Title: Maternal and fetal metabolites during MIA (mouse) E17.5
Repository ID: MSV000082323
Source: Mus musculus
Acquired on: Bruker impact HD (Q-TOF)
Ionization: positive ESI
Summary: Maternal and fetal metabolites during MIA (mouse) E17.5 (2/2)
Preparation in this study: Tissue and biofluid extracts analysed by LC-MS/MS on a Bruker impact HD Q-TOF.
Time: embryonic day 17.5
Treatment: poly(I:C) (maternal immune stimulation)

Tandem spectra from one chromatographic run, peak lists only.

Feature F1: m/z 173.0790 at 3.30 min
33-100%: [149.9379, 150.0125, 173.0780]
8-33%: [82.0278, 131.9267, 149.0010, 149.0305, 167.9574]
0-8%: [102.9675, 154.9809]

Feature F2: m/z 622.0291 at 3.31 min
33-100%: [622.0245]
8-33%: [229.9241, 331.9511, 437.2024, 455.9970, 619.4003]
0-8%: [201.9403, 210.9183, 232.9133, 273.9992, 274.9292, 307.2127, 332.9356, 361.9263, 387.0485, 413.9862, 419.8601, 475.9854, 477.9966, 540.0401, 601.5517, 620.3967]

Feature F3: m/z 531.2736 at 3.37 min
33-100%: [118.0843, 119.0836, 263.1295, 531.2731]
8-33%: [118.1211, 120.0915, 121.0944, 133.0668, 135.0788, 189.0218, 249.1341, 307.1159, 386.1605, 397.2048, 398.2093, 407.0241, 415.2084, 437.1908, 439.2111, 489.1306, 496.9073, 516.5120]

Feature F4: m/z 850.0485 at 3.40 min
33-100%: [437.1951, 808.0051]
8-33%: [438.2001, 675.9881, 695.9778, 809.0067, 850.0386]
0-8%: [159.0935, 201.1274, 212.9151, 310.9714, 344.9226, 432.2302, 437.1536, 439.2175, 451.9517, 529.5737, 655.9819, 739.6118, 803.5905, 808.9614, 809.9971]

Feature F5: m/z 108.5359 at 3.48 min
33-100%: [87.0040, 89.9438, 96.0066, 105.0135]

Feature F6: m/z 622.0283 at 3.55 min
33-100%: [622.0261]
8-33%: [329.9555]
0-8%: [186.9621, 201.0097, 227.9282, 229.9195, 239.9399, 249.9801, 285.9561, 323.8545, 358.1523, 391.0388, 393.9725, 415.9785, 437.1790, 445.1233, 455.9957, 517.4908, 518.6141, 556.6995, 557.9913, 567.4631]

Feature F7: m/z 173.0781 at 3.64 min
33-100%: [150.0110, 173.0792]
8-33%: [104.0108, 131.9313, 135.0444, 148.9805, 149.9476, 151.9377, 165.9813, 167.0037, 167.9541]
0-8%: [104.9848, 131.9154, 132.0000, 150.9030, 150.9395]

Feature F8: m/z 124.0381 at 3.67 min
33-100%: [124.0383]
8-33%: [88.0238, 99.9577]
0-8%: [81.0705, 84.9564, 107.9473]

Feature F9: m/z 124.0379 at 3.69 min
33-100%: [124.0388]
0-8%: [80.0488, 113.0311, 113.9670, 117.9570]

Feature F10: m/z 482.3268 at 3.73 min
33-100%: [184.0741, 482.3242]
8-33%: [104.0978, 163.0066, 175.0687, 193.0028, 216.0418, 223.1112, 234.0403, 272.9382, 299.2538, 314.9545, 332.7888, 347.9991, 352.0079, 355.9940, 361.0152, 427.9514, 444.9214, 463.9618, 464.3080, 465.9294]

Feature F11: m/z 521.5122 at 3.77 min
33-100%: [184.0735]
8-33%: [117.0718, 143.0103, 185.0805, 383.0280, 383.9417, 385.2742, 420.4098, 467.0551, 498.4460, 498.4973, 498.9903, 507.4908]
0-8%: [78.0514, 259.9536, 343.2000, 344.8070, 369.0041, 404.3544, 463.2030, 466.4821, 504.4742]

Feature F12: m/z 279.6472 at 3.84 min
33-100%: [86.0988, 104.1037, 149.0289, 166.0659, 167.0236, 167.0414, 184.0735, 192.9579, 198.9685, 210.9665, 240.1056, 246.9859, 250.1097, 255.9823, 261.0238]
8-33%: [147.0438, 163.9530, 165.0704, 201.9747, 243.0145, 245.9711, 263.2422]

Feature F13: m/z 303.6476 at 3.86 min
33-100%: [98.9773, 104.1060, 105.1024, 110.9785, 113.0578, 118.9208, 129.0685, 136.9321, 149.0139, 152.9784, 163.0117, 172.9544, 178.9902, 184.0750, 184.9355, 197.0789, 204.8856, 210.9589, 216.9713, 240.0453, 240.0987, 295.1469]

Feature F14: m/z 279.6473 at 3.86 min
33-100%: [104.1068, 179.1441, 184.0755, 244.0189]
8-33%: [81.0650, 133.0705, 133.1035, 136.9292, 149.0098, 151.0302, 197.1312, 210.0610, 210.9702, 228.9713, 238.0552, 238.1034, 240.0818, 240.1042, 246.9870, 250.1125, 261.9607, 263.1987]

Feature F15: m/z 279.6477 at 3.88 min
33-100%: [74.9298, 81.0689, 104.1016, 135.1225, 135.9239, 149.0198, 161.9651, 162.9980, 181.8996, 198.9666, 208.9712, 210.9954, 212.8520, 217.1062, 224.0985, 225.0738, 239.0030, 240.1027, 246.0582, 257.0755]
8-33%: [118.9115]

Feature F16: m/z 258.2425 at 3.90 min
33-100%: [258.2411]
8-33%: [163.1217, 191.1260, 217.0753, 240.2310, 241.2243]
0-8%: [104.9131, 115.9593, 131.0023, 159.0831, 178.9541, 184.9600, 211.0158, 213.0525, 213.9704, 221.0335, 221.9714, 230.9591, 230.9885, 239.0434, 252.9452, 255.0284]

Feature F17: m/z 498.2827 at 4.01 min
33-100%: [184.0728, 313.2728, 496.3400]
8-33%: [106.0481, 314.2760, 437.1936]
0-8%: [88.0413, 98.9819, 118.9303, 124.9970, 173.0226, 185.0747, 186.0171, 239.2335, 260.0490, 280.2620, 326.2711, 385.9326, 393.2475, 395.2470, 420.9437, 480.2542]

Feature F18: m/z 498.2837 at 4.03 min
33-100%: [184.0726, 313.2749, 496.3398]
8-33%: [155.0085, 184.0392, 239.2405, 313.2213, 314.2787, 326.2713, 393.2422, 437.2079, 480.2663, 496.2822]
0-8%: [106.0504, 140.0686, 167.9989, 220.0296, 289.9988, 315.2717, 438.1967, 451.9461, 456.2226]

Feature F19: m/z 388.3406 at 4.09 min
33-100%: [129.0903, 388.3426]
8-33%: [130.0955, 185.0141, 240.9292, 318.9747, 331.0303, 338.0863, 338.9866, 349.6779, 356.8695, 359.9942, 386.2861]
0-8%: [116.0574, 229.0082, 279.0103, 293.2758, 296.0571, 299.0178, 311.1164, 312.8878, 384.7626]

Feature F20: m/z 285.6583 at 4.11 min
33-100%: [104.1056, 136.9292, 179.0287, 184.0699, 198.9688, 267.7921, 268.2717, 271.1561, 276.8358, 276.8925]
8-33%: [81.0729, 124.9916, 167.0464, 186.1081, 193.9966, 224.1119, 228.9722, 234.9885, 240.0952, 258.0319, 261.1105, 277.1454]

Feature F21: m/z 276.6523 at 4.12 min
33-100%: [95.0663, 126.0543, 154.9424, 162.9504, 163.0181, 172.1299, 184.0642, 198.9676, 207.0530, 231.0760, 240.0990, 253.9629, 254.0112]
8-33%: [217.0540, 221.1085, 257.0063]

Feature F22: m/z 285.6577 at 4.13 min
33-100%: [80.9473, 104.1062, 136.9367, 167.0437, 180.9572, 181.9520, 184.0779, 198.9620, 199.0918, 210.9569, 225.1208, 226.1427, 228.9521, 240.1025, 244.8928, 261.1355, 264.9881, 281.3504]
8-33%: [98.9790, 113.0575, 199.1571, 207.9967]

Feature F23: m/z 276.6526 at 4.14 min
33-100%: [109.0923, 135.0796, 149.0085, 158.0374, 158.9208, 166.0593, 184.0714, 185.0125, 186.9236, 214.9436, 230.9743, 244.0291, 251.9750, 253.9738, 255.9999, 267.8604, 275.1151]

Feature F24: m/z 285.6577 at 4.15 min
33-100%: [125.0966, 132.0909, 158.9559, 159.0470, 169.0466, 184.0768, 225.1060, 233.9717, 274.9106, 277.1587, 278.0132, 284.0589]
8-33%: [198.9654, 206.8889, 260.9739]

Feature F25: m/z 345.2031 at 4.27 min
33-100%: [345.2057]
8-33%: [119.0846, 131.0864, 183.0289, 221.9569, 226.9934, 236.9217, 238.1799, 271.1210, 290.1814, 306.9781, 310.9977, 317.1985, 325.8759, 334.1519]
0-8%: [130.9343, 163.0721, 201.0421, 235.0932, 256.9734, 310.9563, 336.8803]

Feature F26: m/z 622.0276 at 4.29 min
33-100%: [622.0338]
8-33%: [619.3630]
0-8%: [120.9224, 122.0776, 222.0147, 299.1612, 316.9623, 351.9464, 416.9925, 421.0786, 457.2590, 458.7764, 476.0203, 476.2016, 477.9829, 480.2589, 505.8746, 567.2070, 597.1562, 600.4028, 619.1548, 620.3716]

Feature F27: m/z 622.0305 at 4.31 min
33-100%: [622.0295]
8-33%: [540.0059, 620.3906]
0-8%: [116.9744, 165.9480, 248.9171, 264.9237, 274.9457, 296.9407, 349.9644, 388.3557, 392.0281, 393.9709, 394.1620, 492.5394, 524.2823, 542.7729, 546.2206, 546.5961, 576.2806, 603.5515, 619.3535]

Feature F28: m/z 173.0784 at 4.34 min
33-100%: [150.0133, 173.0800]
8-33%: [109.9743, 118.9810, 121.9958, 131.0402, 131.9276, 132.0013, 139.9930, 149.9408, 151.9344]
0-8%: [132.8886]

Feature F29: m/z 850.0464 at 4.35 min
33-100%: [808.0057, 850.0510]
8-33%: [104.1070, 677.9706, 809.0162]
0-8%: [245.9365, 299.9240, 312.1858, 388.9865, 445.2857, 452.9395, 544.3306, 572.0355, 643.0131, 651.5992, 655.9213, 675.9816, 693.9958, 807.8041, 808.6959, 828.9163, 846.3253]

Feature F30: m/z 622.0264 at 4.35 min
33-100%: [622.0233]
8-33%: [107.0747, 247.9341, 475.9911, 619.3665]
0-8%: [104.1051, 130.0390, 204.9660, 222.0322, 244.9273, 245.9392, 296.8982, 329.9569, 349.9611, 440.9486, 455.9756, 511.0754, 515.9419, 541.0118, 557.9879, 573.3563, 593.0261]

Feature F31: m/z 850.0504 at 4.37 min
33-100%: [808.0016]
8-33%: [175.9826, 319.9374, 431.9483, 563.9823, 809.0020, 850.0625]
0-8%: [104.1034, 183.1116, 213.1417, 234.9569, 303.2019, 318.9199, 368.1260, 532.7693, 593.5762, 594.0674, 609.0451, 675.9642, 756.8409, 760.6973, 811.6494]

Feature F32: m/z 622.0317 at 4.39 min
33-100%: [104.1215, 131.0706, 224.9081, 227.9261, 227.9890, 245.9405, 250.9197, 252.0818, 276.9665, 318.7603, 329.9556, 345.1388, 345.9688, 347.1763, 349.9317, 393.9649, 413.9802, 443.3078, 539.9595, 540.0037, 619.3718, 620.3911]

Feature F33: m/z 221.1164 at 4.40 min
33-100%: [161.0978]
8-33%: [116.9742, 121.0636, 143.0869, 144.0626, 147.0824, 152.0691, 162.0925, 175.0963, 176.9878, 185.0859, 194.0402, 197.0296, 203.1089, 203.1869, 206.0951, 210.1147, 217.1005, 221.1152]
0-8%: [165.0141, 166.9798, 201.9960]

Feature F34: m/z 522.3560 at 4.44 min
33-100%: [184.0707, 339.2826, 498.5073, 507.5043]
8-33%: [104.1058, 117.0668, 125.0005, 175.0744, 212.2090, 303.9892, 367.9970, 422.8972, 451.4434, 451.4828, 473.9428, 476.4073, 477.9362, 489.4683, 491.5435, 498.4622, 504.3707, 507.9750]

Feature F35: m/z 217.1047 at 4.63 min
33-100%: [217.1024]
8-33%: [128.9810, 133.9289, 137.0606, 138.0012, 152.8959, 153.9367, 153.9736, 163.0254, 183.1255, 184.1000, 193.0042]
0-8%: [135.9270, 151.9419, 157.0119, 157.9610, 165.0007, 169.9952, 170.9628, 191.8700, 207.0318]

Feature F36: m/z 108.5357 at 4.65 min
33-100%: [98.5127]
8-33%: [87.0035, 96.0098, 97.5028, 97.5188]
0-8%: [89.5062, 95.5313, 96.1827, 99.9447]

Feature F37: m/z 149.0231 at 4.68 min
33-100%: [149.0217]
8-33%: [121.0257]
0-8%: [110.0074, 113.9596, 122.0122, 128.0148, 146.9990]

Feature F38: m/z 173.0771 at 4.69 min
33-100%: [173.0783]
8-33%: [131.9288, 131.9980, 149.8656, 149.9462, 150.0145, 161.0094, 165.0013]
0-8%: [149.9269, 168.0241]

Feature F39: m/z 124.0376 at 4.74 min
33-100%: [124.0388]
8-33%: [105.9218, 107.0473, 113.9601, 122.0287]
0-8%: [84.9486, 84.9605, 99.9498]

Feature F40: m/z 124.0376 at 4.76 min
33-100%: [124.0379]
8-33%: [123.0542, 124.0870]
0-8%: [122.9659]

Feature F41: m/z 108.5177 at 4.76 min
33-100%: [76.9997, 87.0028, 96.0083]
8-33%: [101.0166]

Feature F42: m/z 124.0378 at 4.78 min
33-100%: [124.0394]
8-33%: [113.0516]
0-8%: [83.9742, 84.9574, 113.9541]

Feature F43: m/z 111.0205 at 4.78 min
33-100%: [87.0032, 96.0084, 97.0096, 105.0117, 106.0172]
8-33%: [88.0221, 97.0308, 98.0077, 99.0131]

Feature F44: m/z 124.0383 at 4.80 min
33-100%: [124.0383]
0-8%: [84.9614]

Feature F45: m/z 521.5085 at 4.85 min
33-100%: [184.0739]
8-33%: [185.0762, 341.3017, 498.4884]
0-8%: [124.9934, 177.0609, 197.9899, 257.9860, 280.8497, 300.9512, 320.9214, 379.9337, 453.9361, 454.7329, 478.2427, 480.5588, 485.1172, 497.5903, 506.3583, 507.5048, 507.9910, 509.4901]

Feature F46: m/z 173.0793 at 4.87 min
33-100%: [173.0769]
8-33%: [149.9396, 150.0119]
0-8%: [84.9619, 128.9831, 130.9333, 131.9277, 132.0009, 151.0146, 152.1032]

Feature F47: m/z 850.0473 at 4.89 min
33-100%: [808.0037, 850.0484]
8-33%: [583.9799, 675.9897, 794.6441, 808.8991, 809.0011]
0-8%: [250.0372, 302.7872, 320.9073, 351.0205, 462.7958, 500.2439, 516.0693, 528.7935, 543.9633, 563.9577, 635.9721, 655.9667, 744.6093, 807.8660, 808.1248]

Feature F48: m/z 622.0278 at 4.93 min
33-100%: [622.0269]
8-33%: [393.9693, 477.2311, 558.0107]
0-8%: [89.0565, 104.1059, 113.9680, 135.0906, 210.1204, 211.9640, 228.9775, 232.9491, 283.9627, 296.9150, 349.9696, 455.9889, 475.9667, 524.6003, 543.5617, 564.2493, 575.7448, 582.2452]

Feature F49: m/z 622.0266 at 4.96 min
33-100%: [622.0289]
8-33%: [309.9483, 477.2333, 619.4292]
0-8%: [143.0549, 187.9618, 195.9411, 222.8803, 246.9354, 351.9671, 362.1239, 375.9574, 377.8929, 413.9682, 455.9560, 468.3395, 498.0098, 540.0106, 565.2534, 577.4926, 578.9233, 586.2508]

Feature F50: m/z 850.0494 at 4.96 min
33-100%: [807.9952]
8-33%: [675.9830, 850.0506]
0-8%: [181.0609, 226.1173, 238.9747, 245.9375, 313.9548, 317.9372, 431.9609, 495.2686, 501.9978, 564.9869, 583.2192, 643.2538, 694.2342, 695.9763, 696.9705, 721.2630, 808.2609, 809.0037, 839.8427]

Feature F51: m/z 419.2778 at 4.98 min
33-100%: [419.2762]
0-8%: [129.0918, 130.0977, 176.0096, 201.0279, 246.9758, 268.8839, 285.1016, 293.0987, 295.1576, 316.9178, 320.9876, 328.8056, 333.1721, 335.0791, 343.0003, 358.8771, 372.6990, 377.1220, 387.8011, 407.1340, 417.3893]

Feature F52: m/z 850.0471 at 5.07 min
33-100%: [808.0046]
8-33%: [675.9734, 809.0067, 850.0568]
0-8%: [83.0198, 104.1075, 183.9522, 229.9450, 294.8558, 299.9283, 308.9564, 496.8874, 506.0687, 532.6500, 543.9733, 563.9666, 564.2820, 624.3521, 655.9734, 663.9819, 695.9836, 742.1821]

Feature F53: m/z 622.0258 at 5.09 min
33-100%: [622.0341]
8-33%: [291.9350]
0-8%: [133.0867, 170.9774, 210.8845, 250.9340, 311.0278, 331.9510, 339.2248, 394.0300, 412.7994, 455.9780, 479.1655, 496.5996, 500.7820, 507.7082, 516.9482, 582.2553, 584.1215, 586.2402, 604.2868, 619.3952]

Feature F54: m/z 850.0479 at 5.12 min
33-100%: [808.0009, 850.0497]
8-33%: [104.1054, 227.9264, 808.9968]
0-8%: [91.0589, 346.9778, 363.9796, 391.9435, 422.7643, 431.9340, 452.8266, 522.9990, 524.0059, 543.9619, 553.9983, 607.9880, 675.9759, 693.9866, 698.0771, 722.5345, 810.0215]

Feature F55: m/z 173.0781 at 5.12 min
33-100%: [173.0780]
8-33%: [120.0413, 131.9529, 149.9402, 150.0126, 169.9519]
0-8%: [92.9006, 98.9835, 102.9878, 126.9714, 132.8889, 155.9751, 166.9869]

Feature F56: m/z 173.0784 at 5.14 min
33-100%: [173.0780]
8-33%: [90.9036, 95.0448, 125.9865, 130.9650, 133.9272, 137.9834, 147.0306, 149.9373, 150.0130, 150.0390, 151.9368, 163.9956]
0-8%: [132.9784, 167.9484, 169.9498]

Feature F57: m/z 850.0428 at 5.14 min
33-100%: [807.9998, 850.0428]
8-33%: [675.9846, 808.9964]
0-8%: [101.0213, 104.1086, 212.9189, 243.9452, 308.9834, 415.9891, 523.9560, 563.9791, 583.9737, 592.9116, 635.9615, 685.2225, 752.9589, 758.4172, 777.3910, 808.1277, 810.0065, 834.3944]

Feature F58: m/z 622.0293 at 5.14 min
33-100%: [622.0266]
8-33%: [104.1054, 269.9369, 290.9287, 331.9554, 412.9847, 456.0190]
0-8%: [133.1008, 190.9630, 246.9238, 247.9335, 248.9197, 260.9706, 265.9413, 339.1783, 413.3904, 472.1218, 558.0130, 563.4602, 572.0847, 583.0614, 619.3970]

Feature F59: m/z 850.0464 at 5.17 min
33-100%: [807.9994, 850.0510]
8-33%: [236.9601, 809.0105]
0-8%: [115.9650, 215.0990, 243.9384, 319.9603, 329.9720, 336.8747, 340.9348, 378.9552, 539.0135, 605.5344, 675.9755, 676.9893, 677.9902, 693.9957, 751.3262, 807.8753, 809.9828, 815.1589]

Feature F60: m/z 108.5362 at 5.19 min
33-100%: [87.0040, 92.0479, 98.0127, 98.9998, 99.0148]
8-33%: [105.0095]
